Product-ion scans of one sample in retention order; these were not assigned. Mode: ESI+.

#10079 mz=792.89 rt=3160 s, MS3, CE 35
324.419 [3]
409.311 [5]
419.004 [3]
437.099 [7]
512.362 [9]
550.310 [18]
607.206 [4]
626.499 [3]
631.348 [9]
640.879 [4]
672.849 [13]
679.500 [7]
680.110 [4]
722.327 [34]
736.308 [100]
737.403 [6]
739.727 [3]
778.954 [9]
781.574 [12]
782.625 [3]

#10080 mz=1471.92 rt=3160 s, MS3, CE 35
1358.988 [4]
1443.119 [10]
1443.788 [100]

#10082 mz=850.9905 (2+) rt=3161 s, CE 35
437.179 [3]
441.322 [6]
550.219 [8]
551.266 [3]
607.227 [5]
633.016 [4]
633.707 [19]
722.593 [5]
731.633 [11]
736.290 [28]
736.936 [9]
742.482 [7]
743.509 [5]
778.838 [3]
792.450 [10]
793.063 [100]
803.314 [9]
804.345 [8]
898.625 [5]
899.680 [10]
959.606 [7]
960.587 [7]
1095.759 [4]
1151.975 [7]
1152.880 [11]
1260.785 [14]
1261.751 [33]
1262.823 [11]
1470.888 [7]
1471.894 [35]
1472.973 [14]

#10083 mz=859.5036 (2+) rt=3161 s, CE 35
539.605 [24]
616.408 [12]
618.322 [36]
620.499 [15]
703.997 [12]
730.762 [38]
731.643 [49]
777.953 [44]
787.128 [48]
788.483 [88]
794.592 [12]
805.670 [46]
806.993 [39]
826.230 [55]
838.932 [36]
842.679 [16]
843.456 [42]
852.227 [27]
1026.470 [100]
1079.631 [91]
1165.983 [20]
1231.057 [21]
1384.759 [40]
1421.861 [9]
1471.736 [48]
1620.142 [11]
1624.999 [11]
1667.591 [35]
1674.578 [29]
1685.328 [9]
1687.532 [24]
1713.318 [59]
1718.668 [17]

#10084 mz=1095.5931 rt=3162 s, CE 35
339.322 [4]
556.198 [8]
557.504 [4]
573.339 [5]
576.312 [8]
670.422 [18]
687.245 [8]
688.409 [12]
704.352 [7]
725.681 [3]
754.453 [3]
783.472 [66]
801.397 [33]
838.542 [6]
869.515 [6]
886.463 [8]
896.435 [5]
897.502 [12]
914.439 [100]
946.463 [5]
1077.575 [8]

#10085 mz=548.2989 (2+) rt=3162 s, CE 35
181.946 [7]
408.293 [4]
688.414 [14]
801.399 [18]
914.446 [100]

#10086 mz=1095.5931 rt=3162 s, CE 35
443.093 [3]
556.376 [9]
557.430 [5]
573.347 [3]
574.160 [4]
576.259 [8]
670.421 [18]
671.393 [5]
687.288 [5]
688.352 [13]
689.423 [4]
704.342 [7]
725.729 [3]
754.353 [5]
755.512 [3]
773.441 [5]
783.470 [51]
784.488 [27]
801.408 [38]
802.386 [12]
838.599 [4]
869.499 [3]
886.465 [7]
887.669 [4]
896.841 [7]
897.517 [10]
898.575 [5]
914.510 [100]
915.500 [36]
1077.506 [7]
1078.558 [4]

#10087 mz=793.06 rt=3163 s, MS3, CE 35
437.183 [8]
438.304 [6]
504.457 [3]
550.377 [5]
607.128 [5]
625.538 [5]
626.362 [4]
672.846 [5]
679.268 [3]
679.973 [8]
722.421 [16]
723.189 [3]
736.294 [100]
737.456 [3]
778.866 [7]
781.472 [10]
782.657 [8]

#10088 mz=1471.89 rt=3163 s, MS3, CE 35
1203.621 [3]
1231.868 [7]
1342.839 [3]
1359.036 [5]
1443.274 [21]
1443.940 [100]

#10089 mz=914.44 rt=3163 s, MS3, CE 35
339.204 [12]
400.113 [7]
429.546 [7]
443.192 [9]
445.277 [10]
463.092 [10]
500.498 [5]
511.398 [5]
528.424 [5]
548.283 [13]
555.334 [16]
556.275 [58]
573.434 [8]
576.415 [43]
624.219 [6]
654.295 [5]
659.584 [9]
665.062 [5]
670.420 [10]
686.426 [13]
687.419 [28]
704.235 [25]
714.107 [6]
767.118 [5]
772.268 [6]
783.325 [85]
786.093 [22]
801.396 [25]
803.433 [16]
825.418 [6]
838.622 [30]
843.429 [5]
869.393 [21]
886.438 [20]
896.426 [75]
897.444 [100]

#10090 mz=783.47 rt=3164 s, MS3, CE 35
339.212 [13]
351.561 [13]
414.731 [5]
416.819 [18]
442.644 [24]
443.335 [6]
528.650 [7]
540.355 [17]
556.299 [31]
573.476 [35]
609.428 [5]
619.320 [19]
641.323 [8]
653.454 [5]
655.517 [14]
664.763 [6]
670.413 [100]
672.551 [10]
712.725 [18]
738.680 [7]
755.643 [12]
765.544 [41]
766.430 [76]

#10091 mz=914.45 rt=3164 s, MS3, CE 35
341.285 [3]
374.077 [3]
443.277 [3]
445.237 [6]
531.512 [5]
556.315 [12]
576.368 [11]
641.471 [4]
670.472 [15]
687.248 [14]
704.425 [14]
772.426 [6]
783.462 [100]
786.646 [10]
801.382 [6]
803.330 [5]
821.533 [3]
838.700 [12]
843.635 [5]
869.326 [6]
886.571 [15]
896.490 [20]
897.557 [34]

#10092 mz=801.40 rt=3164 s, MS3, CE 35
339.280 [22]
393.279 [9]
410.469 [9]
435.099 [9]
443.169 [26]
463.039 [13]
470.408 [8]
515.211 [5]
531.347 [6]
542.540 [5]
563.242 [10]
574.195 [58]
616.948 [14]
636.206 [11]
637.633 [7]
655.539 [13]
670.591 [100]
673.355 [9]
690.458 [28]
725.666 [14]
753.748 [4]
756.165 [42]
773.612 [21]
783.358 [12]
784.643 [97]

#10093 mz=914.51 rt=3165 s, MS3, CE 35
350.154 [5]
418.233 [3]
435.036 [6]
438.260 [6]
472.466 [6]
483.201 [5]
526.102 [5]
528.070 [11]
548.201 [7]
556.075 [84]
573.157 [7]
576.404 [61]
591.576 [4]
595.300 [5]
627.405 [8]
641.575 [8]
670.413 [11]
676.306 [7]
686.463 [10]
687.379 [19]
704.058 [5]
704.658 [24]
722.218 [12]
738.438 [6]
766.731 [10]
767.893 [8]
783.331 [90]
786.421 [22]
800.767 [11]
801.662 [13]
803.745 [11]
821.645 [10]
838.738 [35]
879.352 [6]
886.423 [58]
897.287 [100]

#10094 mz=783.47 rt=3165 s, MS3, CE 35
332.229 [8]
410.349 [26]
443.092 [12]
445.158 [17]
513.131 [12]
528.181 [23]
529.366 [14]
541.801 [4]
545.665 [9]
555.478 [11]
556.409 [23]
557.352 [11]
573.278 [16]
591.494 [38]
655.293 [25]
670.542 [100]
738.648 [4]
766.661 [26]

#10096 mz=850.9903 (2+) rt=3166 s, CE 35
437.130 [4]
441.258 [7]
442.311 [5]
550.269 [8]
551.306 [5]
607.366 [5]
633.349 [25]
634.145 [4]
722.220 [3]
731.497 [7]
736.271 [35]
736.963 [14]
742.423 [7]
743.376 [6]
778.990 [4]
792.869 [100]
793.479 [28]
803.300 [9]
804.336 [8]
898.649 [9]
899.747 [11]
959.657 [9]
960.623 [9]
1035.692 [3]
1095.686 [5]
1151.784 [4]
1152.772 [15]
1153.815 [4]
1260.730 [17]
1261.738 [44]
1262.915 [11]
1471.246 [11]
1471.957 [32]
1472.838 [12]

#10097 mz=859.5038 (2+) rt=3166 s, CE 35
399.642 [23]
792.966 [60]
794.567 [99]
799.886 [59]
851.379 [100]
907.140 [36]
1152.183 [61]
1281.846 [17]
1332.616 [52]
1459.202 [35]
1470.871 [40]
1635.536 [17]
1656.921 [22]

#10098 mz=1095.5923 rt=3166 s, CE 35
339.260 [4]
556.387 [7]
573.478 [5]
574.293 [6]
576.398 [6]
670.446 [13]
687.256 [8]
688.357 [7]
704.383 [8]
766.229 [4]
783.474 [59]
784.462 [5]
786.471 [3]
801.384 [36]
838.582 [5]
886.094 [4]
886.751 [7]
896.365 [5]
897.437 [7]
914.526 [100]
946.491 [6]
1077.506 [7]

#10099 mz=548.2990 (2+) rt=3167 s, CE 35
182.066 [8]
295.060 [3]
408.318 [4]
688.461 [13]
801.426 [13]
914.464 [100]

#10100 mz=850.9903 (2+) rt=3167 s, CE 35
441.397 [7]
550.285 [15]
551.306 [8]
608.393 [5]
633.107 [10]
633.725 [10]
634.376 [24]
731.950 [9]
732.633 [8]
737.076 [65]
737.852 [5]
743.418 [7]
744.580 [7]
779.998 [6]
793.321 [90]
793.992 [100]
803.277 [9]
804.301 [9]
805.431 [14]
898.578 [5]
899.623 [14]
900.844 [9]
901.673 [6]
960.697 [9]
961.762 [12]
1095.904 [5]
1152.912 [12]
1153.936 [18]
1154.829 [8]
1260.861 [8]
1261.828 [20]
1262.745 [44]
1263.844 [23]
1471.521 [7]
1472.802 [32]
1473.796 [36]

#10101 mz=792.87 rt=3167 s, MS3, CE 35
437.140 [10]
550.170 [14]
551.166 [5]
575.073 [6]
616.456 [4]
626.576 [5]
631.229 [8]
670.681 [4]
679.763 [3]
722.110 [15]
725.482 [3]
727.874 [3]
736.384 [100]
737.477 [5]
778.909 [12]
781.548 [5]
782.630 [11]

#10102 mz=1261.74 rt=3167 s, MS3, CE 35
993.737 [4]
1021.032 [6]
1021.962 [6]
1232.636 [9]
1233.703 [100]

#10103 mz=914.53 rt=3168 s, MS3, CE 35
286.672 [6]
374.023 [7]
417.117 [6]
418.431 [8]
427.107 [5]
443.194 [8]
445.018 [14]
460.250 [7]
463.248 [8]
477.005 [7]
483.365 [7]
512.646 [5]
531.237 [8]
533.137 [9]
556.444 [63]
557.147 [6]
573.210 [15]
576.401 [43]
637.255 [7]
652.236 [18]
670.633 [19]
686.369 [22]
687.227 [83]
704.487 [49]
722.367 [10]
783.458 [100]
784.112 [5]
786.549 [41]
796.512 [6]
801.619 [25]
803.708 [20]
869.285 [31]
879.674 [10]
886.566 [58]
896.762 [53]
897.577 [63]

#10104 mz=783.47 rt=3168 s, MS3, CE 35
332.196 [5]
339.273 [21]
355.242 [4]
410.396 [11]
414.936 [8]
442.499 [15]
443.400 [9]
445.200 [3]
460.056 [7]
511.387 [5]
527.335 [4]
528.351 [8]
529.629 [10]
555.854 [42]
556.728 [9]
564.884 [5]
573.312 [25]
636.537 [6]
653.565 [11]
655.139 [15]
655.824 [5]
670.400 [17]
672.764 [9]
755.545 [19]
765.490 [7]
766.402 [100]

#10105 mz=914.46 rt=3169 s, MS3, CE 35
339.245 [4]
445.435 [5]
457.229 [3]
556.180 [14]
576.378 [20]
686.516 [3]
687.301 [18]
704.354 [12]
755.446 [4]
772.401 [4]
783.531 [100]
786.456 [14]
801.345 [18]
821.762 [5]
838.647 [4]
886.383 [13]
896.607 [35]
897.641 [36]

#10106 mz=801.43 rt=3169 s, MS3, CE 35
339.354 [34]
387.409 [19]
403.241 [17]
443.379 [21]
463.229 [14]
574.233 [100]
583.221 [10]
591.029 [13]
653.164 [20]
659.143 [28]
670.317 [34]
672.785 [7]
673.865 [11]
685.325 [18]
725.412 [34]
740.537 [11]
773.576 [10]
783.625 [21]
784.614 [12]

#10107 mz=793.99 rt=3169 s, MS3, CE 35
324.268 [13]
338.752 [6]
342.590 [4]
410.237 [5]
437.497 [20]
514.305 [7]
518.679 [10]
523.296 [7]
534.396 [6]
550.312 [23]
551.602 [7]
552.492 [3]
563.376 [9]
607.581 [17]
608.400 [3]
617.572 [15]
625.549 [6]
641.861 [8]
670.004 [7]
670.678 [4]
674.059 [8]
680.357 [6]
681.028 [11]
684.549 [4]
722.002 [5]
723.086 [48]
727.546 [3]
736.848 [100]
737.468 [29]
771.069 [5]
781.803 [12]
782.597 [11]
783.822 [3]

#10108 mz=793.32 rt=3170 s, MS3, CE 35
263.266 [10]
437.161 [9]
512.082 [7]
550.219 [9]
551.296 [15]
594.304 [3]
598.521 [3]
616.449 [14]
625.699 [3]
631.397 [5]
632.156 [9]
633.059 [12]
673.601 [6]
680.033 [38]
680.693 [17]
723.135 [14]
736.656 [100]
779.606 [11]
781.770 [7]
782.607 [10]
783.219 [18]

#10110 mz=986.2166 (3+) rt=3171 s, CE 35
632.968 [7]
898.812 [11]
932.112 [7]
947.162 [13]
1094.732 [12]
1231.839 [7]
1258.995 [17]
1282.382 [11]
1363.727 [16]
1854.035 [8]
1878.358 [11]
1908.626 [7]
1913.045 [27]
1919.047 [22]
1920.626 [12]
1923.681 [8]
1926.350 [19]
1934.164 [12]
1940.732 [16]
1946.337 [38]
1947.035 [13]
1954.031 [8]
1957.467 [17]
1966.085 [9]
1968.320 [21]
1974.708 [10]
1976.935 [19]
1979.211 [81]
1981.628 [100]
1983.509 [19]
1986.977 [15]
1988.314 [8]
1989.690 [27]
1990.804 [18]
1998.228 [7]
1999.855 [16]

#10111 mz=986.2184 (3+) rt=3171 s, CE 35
742.421 [30]
903.478 [52]
905.125 [19]
941.311 [21]
947.480 [84]
1094.783 [33]
1099.139 [18]
1108.068 [33]
1108.786 [21]
1151.853 [35]
1152.800 [23]
1232.021 [32]
1240.769 [17]
1258.867 [69]
1363.786 [25]
1364.513 [16]
1822.871 [35]
1893.747 [28]
1900.299 [17]
1911.305 [29]
1930.225 [41]
1932.935 [24]
1936.012 [23]
1946.584 [46]
1950.486 [25]
1955.289 [19]
1966.975 [17]
1972.307 [44]
1975.480 [39]
1976.121 [29]
1977.149 [100]
1980.374 [57]
1984.849 [31]
1992.207 [19]
1995.897 [90]
1997.550 [77]

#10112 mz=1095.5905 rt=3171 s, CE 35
307.355 [3]
339.322 [5]
442.445 [5]
445.399 [4]
482.904 [3]
545.581 [4]
548.160 [3]
557.210 [4]
573.352 [3]
574.365 [5]
576.173 [5]
591.262 [7]
602.941 [4]
610.832 [4]
624.964 [3]
659.323 [3]
670.412 [21]
671.499 [4]
687.331 [4]
688.336 [4]
756.432 [6]
783.461 [64]
784.418 [5]
786.665 [4]
801.436 [36]
838.688 [3]
843.452 [3]
869.692 [6]
886.789 [7]
896.797 [9]
897.589 [15]
914.575 [100]
960.715 [6]
1077.597 [17]

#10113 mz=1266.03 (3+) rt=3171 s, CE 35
827.623 [16]
968.479 [12]
1434.743 [6]
1475.212 [8]
1484.367 [13]
1484.973 [7]
1775.797 [8]
1835.538 [6]
1884.618 [24]
1887.041 [62]
1889.039 [58]
1910.483 [6]
1912.262 [28]
1919.307 [11]
1928.923 [40]
1935.667 [22]
1942.752 [12]
1945.623 [27]
1949.837 [18]
1950.949 [11]
1952.008 [8]
1954.659 [25]
1957.200 [44]
1963.992 [6]
1968.943 [9]
1971.041 [6]
1980.324 [8]
1982.498 [11]
1986.268 [51]
1987.352 [19]
1988.032 [11]
1988.901 [7]
1991.522 [12]
1992.612 [100]
1994.675 [11]
1996.738 [10]

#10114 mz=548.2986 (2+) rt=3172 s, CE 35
165.063 [5]
182.152 [4]
408.034 [7]
457.626 [4]
470.397 [5]
688.219 [7]
800.908 [4]
801.520 [12]
914.458 [100]
915.397 [5]

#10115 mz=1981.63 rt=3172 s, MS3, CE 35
980.967 [7]
1797.722 [5]
1840.108 [6]
1849.462 [10]
1851.292 [47]
1878.796 [10]
1880.896 [12]
1883.195 [6]
1902.639 [8]
1912.549 [87]
1917.448 [7]
1919.636 [8]
1922.987 [34]
1925.347 [100]
1928.226 [11]
1935.848 [6]
1937.634 [36]
1943.072 [10]
1944.838 [32]
1948.198 [5]
1949.381 [23]
1950.902 [47]
1952.516 [10]
1954.317 [11]
1955.971 [6]
1958.483 [32]
1960.479 [45]
1962.587 [54]
1963.364 [5]
1966.245 [60]
1968.577 [46]
1971.981 [33]
1976.344 [34]
1977.316 [53]
1978.137 [33]
1979.206 [5]

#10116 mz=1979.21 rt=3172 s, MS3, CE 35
1752.343 [8]
1830.496 [9]
1833.944 [15]
1866.485 [24]
1878.735 [6]
1883.456 [5]
1889.976 [5]
1900.189 [21]
1906.944 [35]
1911.705 [15]
1913.690 [25]
1916.421 [10]
1917.250 [4]
1922.667 [9]
1932.456 [5]
1936.046 [5]
1939.082 [6]
1941.528 [5]
1945.116 [36]
1946.031 [20]
1949.198 [22]
1950.842 [15]
1951.884 [9]
1954.821 [15]
1958.212 [75]
1959.292 [5]
1963.278 [4]
1964.525 [8]
1966.432 [16]
1967.209 [17]
1967.944 [4]
1968.989 [6]
1971.510 [59]
1973.603 [32]
1976.361 [5]
1977.582 [100]

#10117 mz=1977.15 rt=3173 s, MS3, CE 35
1719.823 [6]
1737.483 [3]
1773.399 [4]
1824.423 [3]
1852.995 [9]
1885.912 [10]
1890.278 [14]
1892.061 [6]
1897.338 [21]
1900.360 [3]
1905.191 [5]
1909.319 [23]
1910.174 [7]
1915.228 [5]
1916.754 [5]
1918.673 [22]
1920.268 [31]
1925.122 [7]
1927.637 [3]
1928.865 [5]
1930.849 [8]
1935.633 [10]
1940.917 [5]
1943.737 [4]
1948.332 [7]
1951.428 [27]
1952.182 [3]
1953.783 [4]
1957.618 [10]
1959.122 [100]
1961.804 [13]
1963.555 [8]
1966.266 [21]
1967.479 [3]
1969.958 [46]
1974.688 [9]

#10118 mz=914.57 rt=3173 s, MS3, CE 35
287.308 [54]
465.450 [28]
512.270 [12]
541.718 [36]
556.523 [100]
658.752 [18]
670.079 [43]
686.285 [21]
783.630 [31]
786.658 [20]
801.401 [78]
896.523 [12]
897.546 [79]

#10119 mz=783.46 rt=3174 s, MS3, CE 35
227.081 [12]
251.540 [17]
298.177 [18]
378.942 [20]
410.213 [22]
442.312 [27]
443.138 [40]
445.044 [28]
452.522 [15]
460.119 [30]
528.475 [20]
555.529 [21]
556.267 [76]
557.133 [12]
573.523 [16]
641.285 [25]
653.625 [16]
655.264 [45]
655.877 [22]
669.996 [100]
670.781 [49]
672.284 [31]
686.472 [34]
748.394 [18]
755.840 [23]
765.723 [65]
766.356 [89]

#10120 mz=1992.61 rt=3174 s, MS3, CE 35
1829.834 [3]
1830.936 [4]
1870.548 [7]
1873.466 [17]
1891.269 [4]
1893.892 [10]
1903.607 [83]
1909.597 [12]
1916.908 [8]
1920.061 [9]
1928.574 [14]
1931.576 [5]
1933.294 [5]
1939.923 [9]
1941.336 [7]
1944.988 [4]
1948.606 [5]
1950.935 [5]
1955.758 [11]
1957.603 [4]
1961.172 [24]
1963.632 [15]
1968.765 [5]
1969.502 [10]
1972.129 [5]
1974.117 [100]
1976.627 [15]
1977.878 [6]
1980.559 [4]
1985.037 [4]
1989.818 [40]
1990.749 [4]

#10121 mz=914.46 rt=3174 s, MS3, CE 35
285.413 [4]
350.346 [4]
410.468 [9]
417.317 [5]
435.184 [5]
500.370 [6]
528.406 [6]
547.938 [4]
548.763 [4]
574.306 [6]
593.342 [4]
624.454 [12]
641.246 [17]
654.397 [6]
670.569 [3]
676.624 [6]
686.394 [3]
688.477 [11]
704.243 [35]
772.279 [7]
783.371 [100]
784.555 [5]
786.700 [26]
821.466 [10]
827.591 [14]
869.414 [6]
886.538 [5]
896.909 [46]
897.518 [28]

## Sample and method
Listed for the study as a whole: food metagenome, blank sample
Mass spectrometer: LTQ-FT (Thermo Fisher Scientific)
Run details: food: Lactic acid bacteria beverages; organism: food metagenome
Title: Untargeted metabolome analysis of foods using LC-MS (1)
